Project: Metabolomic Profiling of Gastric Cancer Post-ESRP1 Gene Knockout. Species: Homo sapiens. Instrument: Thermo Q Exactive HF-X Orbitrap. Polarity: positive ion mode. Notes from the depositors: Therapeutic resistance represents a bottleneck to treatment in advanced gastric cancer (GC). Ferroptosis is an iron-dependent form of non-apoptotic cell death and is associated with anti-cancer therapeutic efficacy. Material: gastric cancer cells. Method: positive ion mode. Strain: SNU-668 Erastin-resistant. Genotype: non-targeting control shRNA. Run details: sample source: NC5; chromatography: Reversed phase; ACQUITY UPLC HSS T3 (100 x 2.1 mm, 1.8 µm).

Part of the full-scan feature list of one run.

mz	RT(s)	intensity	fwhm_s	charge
102.1247	373	1.3e6	3	-
323.2110	373	4.5e6	2	1
424.2504	373	2.2e6	2	-
708.4872	373	1.9e6	3	-
94.0655	373	1.3e6	28	-
620.4355	374	2.8e6	3	-
664.4613	374	2.6e6	3	-
444.3673	374	2.4e6	3	-
408.2922	374	1.8e6	4	-
249.1845	374	1.8e6	4	-
277.2157	374	1.3e6	8	-
113.1075	374	1.2e6	14	-
625.3903	374	1.2e6	2	-
414.3568	374	1.1e7	3	1
286.3098	374	4.7e6	5	1
576.4093	374	3.5e6	3	-
360.3616	374	2.7e6	3	-
98.5124	374	2.6e6	21	-
500.2760	374	1.6e6	2	-
235.1689	374	1.3e6	3	-
747.5703	374	1.2e6	15	-
89.0713	374	1.2e6	17	-
470.3831	374	1.0e6	3	-
217.1046	374	1.0e6	3	-
147.1166	374	9.8e5	4	-
212.2005	375	5.9e6	3	-
399.1771	375	5.6e6	3	1
378.2479	375	3.3e6	2	-
259.1531	375	2.4e6	2	-
312.3255	375	1.7e6	9	-
129.0183	375	1.6e6	4	-
581.3650	375	1.2e6	2	-
317.1143	375	1.4e7	3	1
191.0700	375	1.0e7	3	-
205.0857	375	7.0e6	3	-
121.0285	375	6.0e6	2	-
428.3807	375	5.0e6	7	-
167.0337	375	4.5e6	3	-
398.2820	375	2.2e6	28	-
112.8959	375	2.1e6	5	-
537.3383	375	1.6e6	3	-
268.2993	375	1.3e6	2	-
190.0496	376	3.6e6	3	-
746.5677	376	2.2e6	17	-
79.0758	376	2.2e6	36	-
493.3120	376	1.9e6	3	-
342.1668	376	1.9e6	2	-
532.3833	376	1.7e6	2	-
139.0388	376	1.4e6	3	-
195.1012	376	9.7e5	3	-
716.5573	376	9.7e5	6	-
88.1277	376	8.6e5	3	-
261.2208	376	6.4e6	4	-
334.2137	376	4.8e6	4	-
335.2183	376	3.0e6	5	-
150.1123	376	2.7e6	23	-
449.2863	376	2.6e6	2	-
446.4200	376	2.5e6	2	-
255.2427	376	2.4e6	2	-
224.2005	376	1.8e6	4	-
103.0950	376	1.8e6	37	-
243.2103	376	1.5e6	3	-
444.3310	376	1.3e6	3	-
309.3258	376	1.2e6	2	-
121.1249	376	9.3e5	3	-
83.0494	376	8.5e5	8	-
119.0881	376	8.2e5	2	-
402.3933	377	8.9e6	4	1
722.5038	377	2.4e6	4	-
405.2601	377	1.8e6	3	-
518.3230	377	1.7e6	4	-
766.5303	377	1.7e6	2	-
568.3377	377	1.6e6	4	-
772.5832	377	1.5e6	11	1
313.2366	377	1.4e6	5	-
417.2447	377	1.1e6	16	-
526.2919	377	5.3e6	3	1
678.4776	377	3.8e6	3	1
111.0078	377	1.7e6	2	-
548.2738	377	1.7e6	3	-
733.5543	377	1.1e6	6	-
385.2729	377	1.1e6	3	-
441.1876	378	6.4e6	3	1
468.3077	378	5.1e6	5	1
490.2893	378	2.0e6	4	-
317.2104	378	1.8e6	7	-
639.4063	378	1.7e6	2	-
329.1580	378	1.7e6	2	-
282.2642	378	1.7e6	10	-
282.3656	378	1.5e6	4	-
228.1955	378	1.4e6	11	-
139.0025	378	1.3e6	2	-
182.1537	378	8.5e5	2	-
276.2317	378	9.3e6	7	1
226.2162	378	9.0e6	5	1
74.0605	378	2.9e6	41	-
311.2575	378	2.2e6	7	-
755.5394	378	1.8e6	10	-
643.2839	378	1.1e6	3	-
382.4398	379	9.2e6	3	1
288.1985	379	7.0e6	5	1
634.4512	379	4.8e6	3	1
590.4252	379	4.5e6	3	1
361.2727	379	4.3e6	4	1
452.2763	379	3.9e6	4	1
454.3879	379	2.8e6	4	1
474.2583	379	1.8e6	6	-
251.1612	379	1.1e6	3	-
249.1568	379	1.0e6	12	-
246.2423	379	9.0e5	5	-
297.2417	379	8.6e5	2	-
502.2919	379	1.1e7	4	1
517.3700	379	5.8e6	3	1
546.3991	379	5.4e6	3	1
524.2736	379	3.8e6	4	1
308.2941	379	2.9e6	3	-
457.3122	379	1.7e6	2	-
295.1872	379	1.7e6	7	-
267.1560	379	1.4e6	3	-
348.2868	379	1.2e6	2	-
292.2253	379	1.1e6	14	-
594.3894	379	1.1e6	5	-
324.2888	379	1.1e6	3	-
311.2184	379	1.1e6	4	-
88.0972	379	9.8e5	4	-
238.2160	379	9.7e5	5	-
387.2886	379	9.7e5	2	-
611.3549	379	9.4e5	3	-
320.2553	380	1.4e7	4	1
369.2601	380	8.0e6	4	1
399.2706	380	6.3e6	3	-
544.3390	380	6.3e6	5	1
487.3592	380	5.9e6	4	1
237.1454	380	5.7e6	5	-
528.3073	380	3.2e6	3	-
502.3726	380	3.0e6	3	1
551.3541	380	2.7e6	3	1
595.3805	380	2.4e6	3	-
258.2423	380	1.7e6	3	-
459.3280	380	1.7e6	4	-
314.3411	380	1.5e6	4	-
570.3540	380	8.9e5	2	-
503.3174	380	8.2e5	4	-
86.0604	380	7.9e5	5	-
256.2711	380	7.8e5	3	-
516.3051	380	6.8e6	4	1
478.2895	380	4.9e6	4	-
427.3020	380	4.3e6	4	1
507.3285	380	4.0e6	3	-
463.3021	380	4.0e6	3	-
337.2728	380	3.9e6	5	-
754.5367	380	3.4e6	14	-
134.0712	380	3.4e6	15	-
214.2161	380	3.2e6	3	-
336.2294	380	3.0e6	3	-
285.2975	380	2.9e6	23	-
500.2739	380	2.1e6	6	-
566.3203	380	1.9e6	4	-
282.1908	380	1.8e6	6	-
319.2241	380	1.1e6	6	-
387.2339	380	1.1e6	8	-
768.5884	380	1.0e6	7	-
768.5504	380	1.0e6	8	-
542.3207	380	8.8e6	4	-
84.0669	380	3.8e6	7	-
532.2780	380	2.8e6	5	-
214.1798	380	2.8e6	4	-
558.2949	380	2.2e6	4	-
102.1318	380	2.0e6	10	-
200.1643	380	1.9e6	4	-
728.5202	380	1.8e6	11	1
458.3466	380	1.6e6	4	-
564.5527	380	1.3e6	10	-
810.5981	380	8.9e5	3	-
276.1223	380	8.4e5	7	-
235.2052	381	7.3e6	3	-
217.1947	381	2.7e6	3	-
357.1461	381	1.2e6	4	-
397.2000	381	1.1e6	4	-
632.3566	381	9.6e5	3	-
531.2727	381	4.2e6	3	-
194.1149	381	2.8e6	3	-
368.2190	381	2.7e6	3	-
82.9453	381	1.9e6	17	-
261.1303	381	1.6e6	15	-
479.3098	381	1.4e6	7	-
171.1490	381	9.5e5	5	-
172.1330	382	1.4e7	4	1
456.4399	382	6.0e6	4	1
352.2449	382	3.9e6	4	1
170.1174	382	3.0e6	4	-
543.3240	382	2.5e6	5	-
556.4405	382	2.2e6	3	-
153.0908	382	2.0e6	3	-
155.1064	382	1.8e6	4	-
600.4668	382	1.7e6	4	-
548.2982	382	1.3e6	4	-
215.1638	382	1.1e6	2	-
500.4662	382	9.6e5	3	-
504.3072	382	3.6e6	4	-
294.2420	382	3.0e6	4	-
188.1279	382	2.4e6	3	-
363.2885	382	1.8e6	5	-
328.3203	382	1.5e6	3	-
293.2834	382	1.1e6	8	-
239.1613	382	9.8e5	6	-
359.2032	383	2.7e6	21	-
758.5678	383	2.7e6	8	-
282.2970	383	2.6e6	17	-
558.4355	383	2.1e6	5	-
282.3661	383	1.9e6	7	-
482.3230	383	1.8e6	2	-
349.1824	383	1.2e6	8	-
222.1849	383	1.2e6	3	-
137.0960	383	1.0e6	4	-
561.3961	383	1.0e6	3	-
388.2523	383	8.8e5	2	-
337.2340	383	1.0e7	3	1
315.2524	383	5.6e6	7	-
340.2834	383	3.0e6	3	-
512.4147	383	2.5e6	3	-
568.3368	383	1.6e6	3	-
472.4349	383	1.1e6	7	-
240.2319	384	1.2e7	3	1
243.2103	384	4.9e6	4	-
266.2472	384	3.5e6	4	-
107.9670	384	2.1e6	12	-
324.2888	384	1.7e6	4	-
207.0987	384	1.2e6	7	-
474.3506	384	1.2e6	6	-
233.2260	384	1.1e6	2	-
157.1222	384	1.1e6	4	-
245.1355	384	1.2e7	15	-
397.2788	384	8.6e6	34	-
281.1954	384	4.1e6	30	-
429.3174	384	4.0e6	3	-
546.3542	384	3.7e6	5	1
245.1744	384	3.4e6	12	-
84.0783	384	3.1e6	7	-
516.2934	384	3.0e6	3	-
530.3218	384	2.3e6	4	-
468.3882	384	2.2e6	3	-
614.4816	384	1.3e6	3	-
98.9191	384	1.2e6	15	-
329.1660	384	1.1e6	4	-
191.1210	384	9.7e5	10	-
508.3388	385	3.7e6	5	1
336.3253	385	3.6e6	3	-
203.1274	385	3.2e6	7	-
282.2602	385	2.8e6	11	-
563.5493	385	2.7e6	10	-
421.2664	385	2.3e6	27	-
424.2808	385	1.9e6	3	-
363.2245	385	1.9e6	20	-
374.3019	385	1.8e6	3	-
570.4563	385	1.6e6	3	-
217.1044	385	1.4e6	8	-
376.3177	385	1.2e6	3	-
327.2137	385	1.0e6	2	-
237.2208	385	1.4e7	3	-
284.2943	385	1.3e7	18	-
780.5527	385	5.5e6	5	1
454.2915	385	5.3e6	3	1
311.3131	385	5.0e6	16	-
535.5184	385	4.5e6	2	-
134.0712	385	4.1e6	10	-
352.3200	385	3.9e6	4	-
84.0670	385	3.0e6	15	-
85.0783	385	2.3e6	44	-
526.4299	385	2.0e6	4	-
273.1667	385	1.9e6	15	-
476.2735	385	1.8e6	2	-
462.2971	385	1.6e6	3	-
282.1937	385	1.6e6	2	-
436.2813	385	1.5e6	4	-
223.1537	385	1.5e6	32	-
244.2136	385	1.4e6	4	-
463.3384	385	1.1e6	4	-
442.3208	385	9.3e5	5	-
81.0703	386	1.1e7	6	-
502.2896	386	1.0e7	4	-
339.2887	386	1.0e7	6	-
787.6031	386	9.7e6	8	-
219.2103	386	8.7e6	5	1
385.2921	386	5.1e6	2	-
518.2630	386	2.7e6	3	-
429.3835	386	2.6e6	7	-
173.0782	386	2.3e6	27	-
528.4973	386	2.2e6	3	-
122.0965	386	2.1e6	25	-
319.1510	386	2.0e6	11	-
246.1389	386	1.7e6	13	-
482.4040	386	1.5e6	2	-
267.1852	386	1.3e6	23	-
824.5545	386	1.1e6	3	-
533.5029	386	1.1e7	3	1
407.2758	386	6.5e6	2	-
484.4716	386	3.6e6	6	-
524.2974	386	2.7e6	4	-
393.2967	386	2.5e6	3	-
371.1619	386	2.3e6	6	-
357.2670	386	2.3e6	3	-
511.3022	386	1.8e6	4	-
248.2448	386	1.4e6	7	-
456.3233	386	9.9e5	3	-
557.5030	387	3.1e6	3	-
115.0948	387	2.7e6	5	-
123.0805	387	2.0e6	6	-
93.0702	387	6.4e6	6	-
137.1324	387	5.3e6	5	-
262.2525	387	4.6e6	4	-
808.5808	387	4.2e6	8	-
340.2925	387	2.6e6	4	-
807.5704	387	2.3e6	5	-
150.1358	387	2.2e6	4	-
443.3333	387	1.8e6	3	-
281.5063	387	1.7e6	3	-
163.1479	387	1.2e7	5	-
147.1166	387	1.0e7	2	1
107.0857	387	9.2e6	6	-
179.1792	387	8.0e6	4	-
165.1636	387	7.4e6	4	-
100.0760	387	7.2e6	6	-
193.1585	387	7.2e6	4	-
179.1428	387	6.8e6	4	-
184.0731	387	6.4e6	8	-
167.1429	387	5.9e6	4	-
181.1584	387	5.8e6	4	-
165.1272	387	5.1e6	5	-
203.1792	387	5.0e6	4	-
137.0960	387	4.3e6	4	-
370.1587	387	2.2e6	4	-
126.0913	387	1.8e6	5	-
746.6036	387	1.7e6	11	-
784.5825	387	1.5e6	15	-
196.1693	388	1.2e7	5	1
238.2162	388	1.2e7	3	-
123.1169	388	1.1e7	4	1
189.1635	388	1.1e7	4	1
133.1011	388	1.1e7	4	-
302.2447	388	9.4e6	5	1
207.1741	388	7.7e6	4	-
168.1380	388	7.3e6	4	-
70.0648	388	6.4e6	5	-
79.0547	388	5.6e6	5	-
151.1480	388	4.5e6	5	-
154.1225	388	4.4e6	4	-
221.1896	388	4.4e6	4	-
283.2732	388	4.3e6	4	-
70.0660	388	3.7e6	5	-
83.0496	388	2.9e6	6	-
196.2058	388	2.9e6	3	-
117.0700	388	2.4e6	3	-
106.0654	388	2.2e6	4	-
131.0855	388	2.2e6	9	-
380.1873	388	2.1e6	3	-
217.1949	388	1.7e6	4	-
706.6331	388	1.6e6	4	-
115.0543	388	1.1e6	4	-
182.1538	388	8.5e6	5	1
479.3330	388	7.2e6	6	1
151.1116	388	4.3e6	5	-
477.3183	388	4.2e6	4	1
788.6078	388	3.4e6	10	-
439.3407	388	3.2e6	5	-
221.2261	388	2.8e6	4	-
140.1068	388	2.7e6	4	-
98.9845	388	2.2e6	7	-
136.1201	388	1.8e6	3	-
460.2795	389	1.0e7	3	1
338.3406	389	4.0e6	4	-
385.1773	389	2.0e6	5	-
241.2215	389	1.9e6	9	-
472.3643	389	1.5e6	5	-
518.3210	389	1.1e7	4	1
163.0724	389	8.7e6	3	-
383.2755	389	5.4e6	3	-
251.1611	389	4.5e6	3	-
342.2993	389	4.2e6	2	-
179.1037	389	3.1e6	2	-
476.2525	389	2.7e6	3	-
482.2604	389	2.3e6	3	-
223.1538	389	1.8e6	2	-
809.5837	389	1.6e6	7	-
295.1870	389	1.6e6	2	-
116.0707	389	1.6e6	45	-
464.3126	390	1.4e7	3	1
369.2599	390	6.5e6	4	-
534.2942	390	5.5e6	3	-
806.5670	390	3.4e6	6	-
486.2943	390	3.2e6	2	-
364.2814	390	3.1e6	3	-
697.5244	390	3.0e6	2	-
556.5289	390	2.9e6	3	-
517.3698	390	2.8e6	3	-
459.3074	390	2.8e6	2	-
744.5515	390	2.6e6	5	-
560.3103	390	7.5e6	5	-
512.5026	390	7.3e6	3	1
300.2894	390	3.2e6	5	-
